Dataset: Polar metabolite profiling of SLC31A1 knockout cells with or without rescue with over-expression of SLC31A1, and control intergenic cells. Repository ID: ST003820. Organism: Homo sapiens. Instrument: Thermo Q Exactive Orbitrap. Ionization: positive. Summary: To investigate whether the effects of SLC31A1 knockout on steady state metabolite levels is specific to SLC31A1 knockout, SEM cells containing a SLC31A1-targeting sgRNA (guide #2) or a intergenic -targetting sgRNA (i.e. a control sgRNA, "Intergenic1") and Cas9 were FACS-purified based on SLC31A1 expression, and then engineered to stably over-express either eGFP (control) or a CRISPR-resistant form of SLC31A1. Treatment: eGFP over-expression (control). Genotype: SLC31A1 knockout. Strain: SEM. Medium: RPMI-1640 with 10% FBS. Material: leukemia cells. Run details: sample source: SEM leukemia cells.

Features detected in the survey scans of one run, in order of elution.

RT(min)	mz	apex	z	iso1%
5.82	110.071	1.2e6	-	-
5.82	136.087	1.2e6	-	-
5.82	179.093	8.6e5	-	-
5.82	149.082	7.2e5	-	-
5.82	150.103	6.8e5	-	-
5.82	193.108	6.6e5	-	-
5.82	810.600	6.0e5	-	-
5.82	168.090	5.5e5	-	-
5.82	138.066	5.3e5	-	-
5.82	148.087	4.7e5	-	-
5.82	746.569	4.5e5	1	57
5.82	165.077	4.3e5	-	-
5.82	191.093	4.1e5	-	-
5.82	206.103	3.9e5	-	-
5.82	232.119	3.6e5	-	-
5.82	759.573	3.5e5	-	-
5.82	134.081	3.1e5	-	-
5.82	216.124	3.0e5	-	-
5.82	134.071	2.9e5	-	-
5.82	178.097	2.9e5	-	-
5.82	244.119	2.7e5	-	-
5.82	269.099	2.4e5	-	-
5.82	187.098	2.2e5	-	-
5.82	806.569	2.2e5	-	-
5.82	211.119	1.9e5	-	-
5.82	121.076	1.8e5	-	-
5.82	231.124	1.8e5	-	-
5.85	139.050	6.1e5	-	-
5.85	774.600	3.6e5	-	-
5.85	127.061	3.3e5	-	-
5.85	116.107	3.2e5	-	-
5.85	103.050	2.9e5	-	-
5.85	161.082	2.6e5	-	-
5.85	257.150	2.4e5	-	-
5.85	236.077	2.3e5	-	-
5.85	153.102	1.8e5	-	-
5.87	761.589	1.9e6	-	-
5.87	118.081	1.9e6	-	-
5.87	112.050	1.7e6	-	-
5.87	130.086	1.1e6	-	-
5.87	787.604	9.7e5	-	-
5.87	118.093	7.6e5	-	-
5.87	520.509	6.4e5	-	-
5.87	630.049	3.9e5	-	-
5.87	466.907	2.6e5	-	-
5.87	815.697	2.5e5	-	-
5.87	300.121	2.4e5	-	-
5.87	145.049	2.3e5	-	-
5.87	193.155	2.1e5	-	-
5.90	187.071	1.6e6	-	-
5.90	119.083	1.5e6	-	-
5.90	106.086	1.2e6	-	-
5.90	118.079	1.1e6	-	-
5.90	733.557	5.8e5	-	-
5.90	118.071	3.9e5	-	-
5.90	813.684	3.5e5	-	-
5.90	784.584	3.2e5	-	-
5.90	156.138	2.5e5	-	-
5.90	814.631	2.4e5	-	-
5.90	158.045	2.3e5	-	-
5.90	377.251	2.3e5	-	-
5.90	482.405	2.0e5	-	-
5.90	196.108	1.9e5	-	-
5.90	132.085	1.8e5	-	-
5.93	101.071	2.3e6	-	-
5.93	151.098	1.4e6	-	-
5.93	126.102	1.3e6	-	-
5.93	87.092	1.2e6	-	-
5.93	153.113	8.2e5	-	-
5.93	115.087	7.4e5	-	-
5.93	207.124	6.2e5	-	-
5.93	128.082	6.2e5	-	-
5.93	165.113	5.5e5	-	-
5.93	86.094	4.7e5	-	-
5.93	80.049	4.5e5	-	-
5.93	176.139	4.4e5	-	-
5.93	706.538	4.1e5	1	42
5.93	144.077	4.1e5	-	-
5.93	87.055	3.4e5	-	-
5.93	82.065	3.0e5	-	-
5.93	137.071	2.6e5	-	-
5.93	663.454	2.2e5	-	-
5.93	84.081	1.8e5	-	-
5.95	130.159	2.7e6	1	12
5.95	132.107	1.6e6	-	-
5.95	154.097	8.1e5	-	-
5.95	758.570	6.7e5	-	-
5.95	152.082	6.4e5	-	-
5.95	133.108	5.3e5	-	-
5.95	123.040	4.5e5	-	-
5.95	168.113	4.3e5	-	-
5.95	178.109	4.1e5	-	-
5.95	177.113	3.8e5	-	-
5.95	132.143	3.7e5	-	-
5.95	139.114	3.7e5	-	-
5.95	109.076	3.0e5	-	-
5.95	735.572	3.0e5	-	-
5.95	154.061	2.4e5	-	-
5.95	188.128	2.0e5	-	-
5.95	218.085	1.7e5	-	-
5.95	193.159	1.7e5	-	-
5.95	177.077	1.7e5	-	-
5.98	119.083	1.9e6	-	-
5.98	118.052	1.3e6	-	-
5.98	127.073	7.9e5	-	-
5.98	134.108	5.2e5	-	-
5.98	139.098	4.7e5	-	-
5.98	100.076	2.8e5	-	-
5.98	394.353	2.6e5	-	-
5.98	87.093	2.4e5	-	-
5.98	232.154	2.3e5	-	-
5.98	124.039	2.0e5	-	-
5.98	146.154	1.9e5	-	-
5.98	128.143	1.9e5	-	-
5.98	108.056	1.8e5	-	-
5.98	137.112	1.8e5	-	-
5.98	174.132	1.7e5	-	-
6.01	167.093	4.6e5	-	-
6.01	132.112	3.6e5	-	-
6.01	153.077	3.3e5	-	-
6.01	190.155	2.9e5	-	-
6.01	86.075	2.0e5	-	-
6.01	115.075	1.8e5	-	-
6.01	118.056	1.8e5	-	-
6.03	150.058	2.6e6	-	-
6.03	231.097	1.8e6	1	12
6.03	132.097	1.6e6	-	-
6.03	235.165	1.6e6	1	16
6.03	436.143	1.2e6	1	19
6.03	370.234	8.1e5	1	24
6.03	132.109	7.7e5	-	-
6.03	132.061	5.3e5	-	-
6.03	140.068	4.3e5	-	-
6.03	163.079	2.9e5	-	-
6.03	74.087	2.9e5	-	-
6.03	126.091	2.6e5	-	-
6.03	192.124	1.9e5	-	-
6.03	156.113	1.7e5	-	-
6.06	74.096	1.6e6	-	-
6.06	217.082	1.2e6	-	-
6.06	118.119	9.0e5	-	-
6.06	123.066	6.9e5	-	-
6.06	118.094	6.5e5	-	-
6.06	138.122	4.8e5	-	-
6.06	254.175	2.6e5	-	-
6.06	155.118	2.0e5	-	-
6.06	424.945	1.9e5	-	-
6.08	118.121	1.2e6	-	-
6.08	163.098	7.9e5	-	-
6.08	118.098	4.3e5	-	-
6.08	118.076	4.1e5	-	-
6.08	804.944	3.9e5	-	-
6.08	811.604	2.8e5	-	-
6.08	164.067	2.5e5	-	-
6.08	118.104	2.3e5	-	-
6.08	74.060	2.2e5	-	-
6.08	211.169	1.9e5	-	-
6.11	138.048	2.7e6	-	-
6.11	85.076	1.8e6	-	-
6.11	102.128	1.2e6	-	-
6.11	125.090	5.2e5	-	-
6.11	86.100	3.2e5	-	-
6.11	117.102	2.5e5	-	-
6.11	159.113	2.3e5	-	-
6.11	279.159	2.3e5	-	-
6.14	119.083	1.5e6	-	-
6.14	136.097	4.2e5	-	-
6.14	118.100	4.1e5	-	-
6.14	218.066	2.2e5	-	-
6.14	383.218	2.1e5	-	-
6.14	126.055	1.8e5	-	-
6.16	118.102	2.9e5	-	-
6.16	174.124	2.3e5	-	-
6.16	154.123	2.0e5	-	-
6.16	246.134	1.9e5	-	-
6.16	239.149	1.8e5	-	-
6.19	90.066	1.7e6	-	-
6.19	226.180	9.4e5	-	-
6.19	237.196	4.9e5	-	-
6.19	354.337	4.8e5	-	-
6.19	248.149	4.6e5	-	-
6.19	214.180	4.0e5	-	-
6.19	400.244	3.0e5	-	-
6.19	276.196	1.9e5	-	-
6.19	526.431	1.7e5	-	-
6.22	217.104	1.4e6	-	-
6.22	408.971	7.2e5	-	-
6.22	171.028	4.2e5	-	-
6.22	150.065	3.4e5	-	-
6.22	151.056	3.3e5	-	-
6.22	228.123	2.8e5	-	-
6.22	164.037	2.2e5	-	-
6.22	168.045	2.1e5	-	-
6.22	180.113	2.0e5	-	-
6.22	252.159	1.8e5	-	-
6.24	352.321	6.9e5	-	-
6.24	156.065	4.9e5	-	-
6.24	200.164	3.4e5	-	-
6.24	255.060	3.0e5	-	-
6.24	146.027	2.0e5	-	-
